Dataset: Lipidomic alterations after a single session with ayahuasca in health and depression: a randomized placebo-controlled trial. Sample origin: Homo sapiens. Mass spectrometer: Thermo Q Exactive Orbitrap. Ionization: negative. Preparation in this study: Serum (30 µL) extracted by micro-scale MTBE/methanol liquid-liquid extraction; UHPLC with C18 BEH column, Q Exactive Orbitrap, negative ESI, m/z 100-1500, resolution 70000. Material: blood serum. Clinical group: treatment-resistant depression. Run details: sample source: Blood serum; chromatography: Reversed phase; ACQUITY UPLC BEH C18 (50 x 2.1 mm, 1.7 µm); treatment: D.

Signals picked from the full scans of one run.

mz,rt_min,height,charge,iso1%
359.2079,8.28,1.5e5,-,-
312.2986,8.28,1.4e5,-,-
327.2537,8.28,1.2e5,-,-
227.0925,8.28,1.1e5,-,-
312.8992,8.28,1.1e5,-,-
287.0446,8.29,1.9e5,-,-
625.2361,8.29,1.4e5,-,-
216.0043,8.29,1.3e5,-,-
225.1132,8.29,1.3e5,-,-
375.2029,8.29,1.2e5,-,-
361.1865,8.29,1.1e5,-,-
228.0455,8.30,1.9e5,-,-
302.9989,8.30,1.7e5,-,-
134.8653,8.30,1.4e5,-,-
333.1556,8.30,1.2e5,-,-
186.1135,8.30,9.7e4,-,-
465.5813,8.32,4.4e5,1,24
663.5301,8.32,3.0e5,-,-
466.2823,8.32,2.8e5,-,-
537.4874,8.32,2.5e5,-,-
778.5867,8.32,2.3e5,-,-
640.2656,8.32,2.0e5,-,-
517.3016,8.32,1.8e5,-,-
315.1449,8.32,1.8e5,-,-
479.2870,8.32,1.8e5,-,-
298.1564,8.32,1.5e5,-,-
127.9965,8.32,1.3e5,-,-
592.3211,8.32,1.1e5,-,-
214.1893,8.32,9.9e4,-,-
789.6130,8.33,3.6e5,-,-
445.2672,8.33,3.2e5,-,-
389.1827,8.33,1.4e5,-,-
255.9605,8.33,1.3e5,-,-
160.9738,8.33,1.2e5,-,-
173.1182,8.33,1.1e5,-,-
117.0722,8.33,8.9e4,-,-
446.2606,8.34,2.3e5,-,-
641.2609,8.34,2.0e5,-,-
224.0233,8.34,1.7e5,-,-
125.0973,8.34,1.3e5,-,-
256.9460,8.34,1.1e5,-,-
141.0110,8.35,3.3e5,-,-
441.0182,8.35,1.9e5,-,-
127.0400,8.35,1.4e5,-,-
358.9459,8.35,1.2e5,-,-
448.2918,8.35,1.1e5,-,-
465.4302,8.37,4.7e5,-,-
465.2534,8.37,2.8e5,-,-
280.2363,8.37,2.3e5,-,-
227.1289,8.37,1.7e5,-,-
216.9176,8.37,1.4e5,-,-
487.2096,8.38,2.3e5,-,-
239.1287,8.38,1.4e5,-,-
453.3939,8.38,1.3e5,-,-
341.1959,8.38,1.3e5,-,-
437.0251,8.38,1.2e5,-,-
180.0666,8.39,1.9e5,-,-
284.0301,8.39,1.5e5,-,-
315.9273,8.39,9.8e4,-,-
463.2932,8.40,2.6e5,-,-
285.2072,8.40,1.9e5,-,-
140.9730,8.40,1.8e5,-,-
201.0768,8.40,1.5e5,-,-
317.1963,8.40,1.5e5,-,-
816.5756,8.41,4.8e5,-,-
393.1708,8.41,2.2e5,-,-
407.2930,8.41,2.1e5,-,-
331.1398,8.41,2.0e5,-,-
883.5335,8.41,1.9e5,-,-
157.0505,8.41,1.8e5,-,-
274.9616,8.41,1.6e5,-,-
159.9787,8.41,1.3e5,-,-
298.2467,8.41,1.1e5,-,-
285.1348,8.41,1.1e5,-,-
209.0042,8.41,8.6e4,-,-
482.2241,8.43,2.2e5,-,-
113.0608,8.43,2.0e5,-,-
336.9099,8.43,1.8e5,-,-
390.2957,8.43,1.6e5,-,-
375.1668,8.43,1.2e5,-,-
447.3343,8.44,1.8e5,-,-
224.9928,8.44,1.7e5,-,-
418.9136,8.44,1.5e5,-,-
581.4792,8.44,1.3e5,-,-
563.2820,8.45,1.8e5,-,-
299.1497,8.45,1.7e5,-,-
221.0665,8.45,1.2e5,-,-
369.3012,8.46,2.3e5,-,-
100.9336,8.47,5.3e5,-,-
841.5781,8.47,4.6e5,-,-
423.3842,8.47,4.1e5,-,-
647.5110,8.47,4.1e5,-,-
545.2805,8.47,4.0e5,-,-
563.2342,8.47,3.6e5,-,-
717.4620,8.47,3.3e5,-,-
217.0130,8.47,3.2e5,-,-
846.6186,8.47,2.8e5,-,-
621.2628,8.47,2.4e5,-,-
856.5636,8.47,2.3e5,-,-
763.5878,8.47,2.3e5,-,-
687.5408,8.47,2.3e5,-,-
323.2205,8.47,2.2e5,-,-
473.2821,8.47,2.2e5,-,-
517.2795,8.47,2.1e5,-,-
525.3294,8.47,2.1e5,-,-
411.3480,8.47,2.0e5,-,-
694.2483,8.47,1.5e5,-,-
535.4715,8.47,1.3e5,-,-
731.4774,8.49,2.4e5,-,-
495.3178,8.49,1.8e5,-,-
257.1031,8.49,1.6e5,-,-
268.9015,8.49,1.3e5,-,-
215.1652,8.49,1.1e5,-,-
137.0275,8.50,3.7e5,-,-
141.0226,8.50,3.1e5,-,-
228.2049,8.50,2.7e5,-,-
543.3209,8.50,1.6e5,-,-
681.5776,8.50,1.4e5,-,-
118.9695,8.51,2.3e5,-,-
329.1604,8.51,2.2e5,-,-
255.1237,8.51,1.2e5,-,-
521.2778,8.52,3.5e5,-,-
778.5866,8.52,2.4e5,-,-
621.2078,8.52,2.2e5,-,-
415.2330,8.52,1.9e5,-,-
817.5788,8.52,1.8e5,-,-
241.1807,8.52,1.7e5,-,-
311.9014,8.52,1.7e5,-,-
484.3130,8.52,1.5e5,-,-
317.1968,8.52,1.3e5,-,-
221.9994,8.52,1.2e5,-,-
225.1133,8.52,9.4e4,-,-
391.3158,8.54,4.9e5,-,-
407.2651,8.54,3.6e5,-,-
687.5722,8.54,3.1e5,-,-
548.3145,8.54,2.9e5,-,-
460.3306,8.54,2.8e5,-,-
412.8958,8.54,2.5e5,-,-
126.9050,8.54,2.5e5,-,-
393.2672,8.54,2.4e5,-,-
285.2073,8.54,2.4e5,-,-
282.2522,8.54,2.3e5,-,-
621.2986,8.54,2.2e5,-,-
588.3061,8.54,2.0e5,-,-
633.4937,8.54,2.0e5,-,-
217.0877,8.54,1.9e5,-,-
715.2857,8.54,1.8e5,-,-
675.5417,8.54,1.8e5,-,-
765.2863,8.54,1.6e5,-,-
182.9886,8.54,1.3e5,-,-
363.0426,8.54,9.9e4,-,-
242.1761,8.55,2.9e5,-,-
215.1288,8.55,2.4e5,-,-
101.0608,8.55,2.0e5,-,-
603.3051,8.55,1.7e5,-,-
367.2610,8.55,1.7e5,-,-
276.9429,8.55,1.5e5,-,-
466.0355,8.55,1.4e5,-,-
839.5726,8.55,1.3e5,-,-
116.4550,8.55,1.3e5,-,-
664.3207,8.56,1.6e5,-,-
375.2934,8.57,5.3e5,-,-
202.0293,8.57,3.7e5,-,-
525.3093,8.57,3.0e5,-,-
285.0262,8.57,2.5e5,-,-
691.3393,8.57,2.1e5,-,-
239.1288,8.57,1.9e5,-,-
605.2513,8.57,1.8e5,-,-
209.0043,8.57,1.6e5,-,-
301.1657,8.57,1.5e5,-,-
338.2399,8.57,1.4e5,-,-
392.9049,8.57,1.4e5,-,-
259.1187,8.57,1.2e5,-,-
216.9915,8.58,3.5e5,-,-
685.6001,8.58,2.1e5,-,-
331.1763,8.58,1.4e5,-,-
532.2865,8.59,2.4e5,-,-
447.3346,8.59,2.0e5,-,-
301.0104,8.59,1.7e5,-,-
561.3252,8.59,1.6e5,-,-
116.9208,8.61,2.5e5,-,-
264.1606,8.61,2.4e5,-,-
359.1710,8.61,2.2e5,-,-
408.2864,8.61,1.9e5,-,-
487.2897,8.62,3.4e5,-,-
407.2934,8.62,2.7e5,-,-
794.5712,8.62,2.1e5,-,-
132.8678,8.62,2.0e5,-,-
327.1803,8.62,1.8e5,-,-
229.1079,8.62,1.6e5,-,-
472.2848,8.62,1.4e5,-,-
319.0336,8.62,1.3e5,-,-
387.2762,8.62,1.3e5,-,-
565.2680,8.63,4.0e5,-,-
199.0976,8.63,3.6e5,-,-
689.3636,8.63,2.7e5,-,-
211.1341,8.63,2.0e5,-,-
593.5153,8.63,1.9e5,-,-
224.0232,8.63,1.8e5,-,-
168.0196,8.63,1.8e5,-,-
215.0098,8.63,1.7e5,-,-
479.3060,8.63,1.6e5,-,-
811.5423,8.63,1.5e5,-,-
229.1444,8.63,1.4e5,-,-
227.1288,8.63,1.4e5,-,-
162.0196,8.63,1.2e5,-,-
465.5656,8.64,3.4e5,-,-
515.2811,8.64,3.2e5,-,-
660.5535,8.64,2.2e5,-,-
625.2870,8.64,1.8e5,-,-
216.9174,8.64,1.8e5,-,-
418.3259,8.64,1.7e5,-,-
158.9888,8.64,1.5e5,-,-
376.2962,8.64,1.4e5,-,-
463.3281,8.65,2.7e5,-,-
336.9101,8.65,1.9e5,-,-
302.9988,8.65,1.8e5,-,-
317.1967,8.65,1.7e5,-,-
407.1869,8.65,1.2e5,-,-
271.2281,8.67,1.9e5,-,-
264.9461,8.67,1.5e5,-,-
471.2628,8.67,1.4e5,-,-
545.2832,8.68,4.0e5,-,-
465.2534,8.68,3.1e5,-,-
421.3090,8.68,2.8e5,-,-
835.5350,8.68,2.3e5,-,-
203.0292,8.68,2.2e5,-,-
125.0971,8.68,1.9e5,-,-
116.2039,8.68,1.9e5,-,-
657.3713,8.68,1.8e5,-,-
563.2752,8.69,3.1e5,-,-
336.9645,8.69,2.0e5,-,-
592.3202,8.69,1.9e5,-,-
441.0178,8.69,1.7e5,-,-
551.3434,8.70,2.3e5,-,-
473.2822,8.70,1.8e5,-,-
200.1737,8.70,1.7e5,-,-
213.0152,8.70,1.7e5,-,-
330.8927,8.70,1.6e5,-,-
144.1110,8.71,2.6e5,-,-
300.2626,8.71,2.1e5,-,-
341.1962,8.71,1.5e5,-,-
544.2308,8.73,3.9e5,-,-
297.2799,8.73,3.1e5,-,-
548.2971,8.73,2.5e5,-,-
298.1563,8.73,2.2e5,-,-
116.5792,8.73,1.8e5,-,-
325.3112,8.74,4.3e5,-,-
465.5838,8.74,4.0e5,-,-
542.3003,8.74,3.6e5,-,-
793.5676,8.74,2.3e5,-,-
315.1448,8.74,2.3e5,-,-
913.5569,8.74,2.3e5,-,-
241.1807,8.74,2.1e5,-,-
541.3486,8.74,1.9e5,-,-
495.3177,8.74,1.8e5,-,-
543.3208,8.74,1.7e5,-,-
509.3345,8.74,1.5e5,-,-
372.3040,8.75,4.9e5,-,-
159.9755,8.75,3.6e5,-,-
141.0113,8.75,3.4e5,-,-
391.3056,8.75,3.4e5,-,-
273.1343,8.75,2.4e5,-,-
228.0455,8.75,2.3e5,-,-
238.9895,8.75,2.2e5,-,-
224.0230,8.75,2.1e5,-,-
470.3095,8.75,1.9e5,-,-
196.9942,8.75,1.9e5,-,-
132.8677,8.75,1.7e5,-,-
187.1338,8.75,1.6e5,-,-
449.0993,8.75,1.4e5,-,-
216.9918,8.76,4.1e5,-,-
691.5606,8.76,3.9e5,-,-
397.3518,8.76,2.9e5,-,-
731.4774,8.76,2.6e5,-,-
408.2863,8.76,2.2e5,-,-
267.2328,8.76,2.0e5,-,-
319.0334,8.76,1.9e5,-,-
853.5336,8.76,1.8e5,-,-
283.1915,8.76,1.8e5,-,-
358.9458,8.76,1.7e5,-,-
465.5681,8.77,4.4e5,-,-
417.3407,8.77,3.9e5,-,-
581.5156,8.77,2.1e5,-,-
156.9809,8.77,1.9e5,-,-
234.1578,8.77,1.8e5,-,-
967.5542,8.77,1.7e5,-,-
331.1762,8.77,1.5e5,-,-
364.9854,8.79,2.0e5,-,-
433.3164,8.79,1.9e5,-,-
224.9929,8.79,1.7e5,-,-
361.1868,8.79,1.7e5,-,-
580.3387,8.80,4.0e5,-,-
446.2603,8.80,2.6e5,-,-
135.0451,8.80,2.4e5,-,-
401.2186,8.80,2.0e5,-,-
403.1965,8.80,1.8e5,-,-
375.2028,8.80,1.7e5,-,-
243.1601,8.80,1.7e5,-,-
225.1133,8.80,1.6e5,-,-
291.0078,8.80,1.4e5,-,-
454.2916,8.81,4.6e5,-,-
465.2532,8.81,3.8e5,-,-
151.0400,8.81,2.6e5,-,-
280.9741,8.81,1.9e5,-,-
259.1554,8.81,1.8e5,-,-
716.2872,8.81,1.6e5,-,-
202.9968,8.81,1.5e5,-,-
116.0800,8.81,1.2e5,-,-
484.2643,8.82,4.2e5,-,-
621.2076,8.82,2.7e5,-,-
517.3014,8.82,2.3e5,-,-
637.3052,8.82,2.3e5,-,-
485.2131,8.82,2.2e5,-,-
475.2534,8.82,1.6e5,-,-
394.9810,8.82,1.3e5,-,-
300.0808,8.83,1.9e5,-,-
561.3255,8.83,1.8e5,-,-
257.1395,8.83,1.6e5,-,-
357.1916,8.85,2.1e5,-,-
234.9757,8.85,1.8e5,-,-
532.2863,8.85,1.6e5,-,-
336.9644,8.85,1.3e5,-,-
285.2706,8.86,3.1e5,-,-
216.0042,8.86,1.5e5,-,-
239.1286,8.86,1.2e5,-,-
187.1338,8.86,9.8e4,-,-
287.0448,8.87,2.0e5,-,-
298.2467,8.87,1.1e5,-,-
331.1399,8.88,1.9e5,-,-
393.1708,8.88,1.6e5,-,-
269.0131,8.88,1.1e5,-,-
301.0107,8.89,2.3e5,-,-
180.0666,8.89,2.0e5,-,-
415.2328,8.89,1.9e5,-,-
101.0608,8.89,1.6e5,-,-
159.1026,8.89,1.1e5,-,-
243.1238,8.91,2.2e5,-,-
363.2022,8.91,1.4e5,-,-
183.0328,8.91,1.1e5,-,-
603.3062,8.92,2.4e5,-,-
248.0800,8.92,2.2e5,-,-
389.2901,8.92,2.2e5,-,-
224.9929,8.92,2.1e5,-,-
605.2506,8.92,1.8e5,-,-
621.2630,8.92,1.8e5,-,-
197.9631,8.92,1.7e5,-,-
418.3262,8.92,1.3e5,-,-
329.1605,8.93,2.2e5,-,-
327.2540,8.93,2.0e5,-,-
280.2364,8.93,1.6e5,-,-
371.1701,8.93,1.2e5,-,-
465.5747,8.94,5.0e5,-,-
531.2849,8.94,4.8e5,-,-
216.9918,8.94,3.9e5,-,-
141.0108,8.94,3.7e5,-,-
365.0318,8.94,2.6e5,-,-
691.3386,8.94,1.8e5,-,-
448.2918,8.94,1.6e5,-,-
664.3210,8.94,1.4e5,-,-
466.0341,8.94,1.2e5,-,-
495.3371,8.95,4.6e5,-,-
839.5734,8.95,2.9e5,-,-
826.5965,8.95,2.8e5,-,-
694.2473,8.95,2.6e5,-,-
519.3486,8.95,2.6e5,-,-
625.2862,8.95,2.3e5,-,-
173.0453,8.95,1.7e5,-,-
259.1187,8.95,1.6e5,-,-
171.0201,8.95,1.5e5,-,-
141.0225,8.97,3.9e5,-,-
814.5607,8.97,3.2e5,-,-
203.0294,8.97,2.9e5,-,-
466.5777,8.97,2.6e5,-,-
126.9050,8.97,2.1e5,-,-
517.2801,8.97,1.8e5,-,-
200.9451,8.97,1.5e5,-,-
137.0274,8.98,4.4e5,-,-
855.5924,8.98,3.3e5,-,-
146.9690,8.98,1.7e5,-,-
421.2909,8.98,1.2e5,-,-
476.9851,8.99,2.4e5,-,-
396.9834,8.99,2.1e5,-,-
211.1339,8.99,1.7e5,-,-
356.9648,8.99,1.6e5,-,-
343.1758,8.99,1.4e5,-,-
887.5653,9.00,4.0e5,1,60
116.3283,9.00,3.0e5,-,-
766.2877,9.00,2.7e5,-,-
304.9642,9.00,2.6e5,-,-
412.8959,9.00,2.0e5,-,-
299.1863,9.00,1.5e5,-,-
196.9941,9.00,1.4e5,-,-
268.9014,9.00,1.4e5,-,-
387.0258,9.01,3.7e5,-,-
676.2920,9.01,3.4e5,-,-
816.5750,9.01,2.4e5,-,-
387.2032,9.01,2.3e5,-,-
441.0181,9.01,2.3e5,-,-
370.8688,9.01,2.2e5,-,-
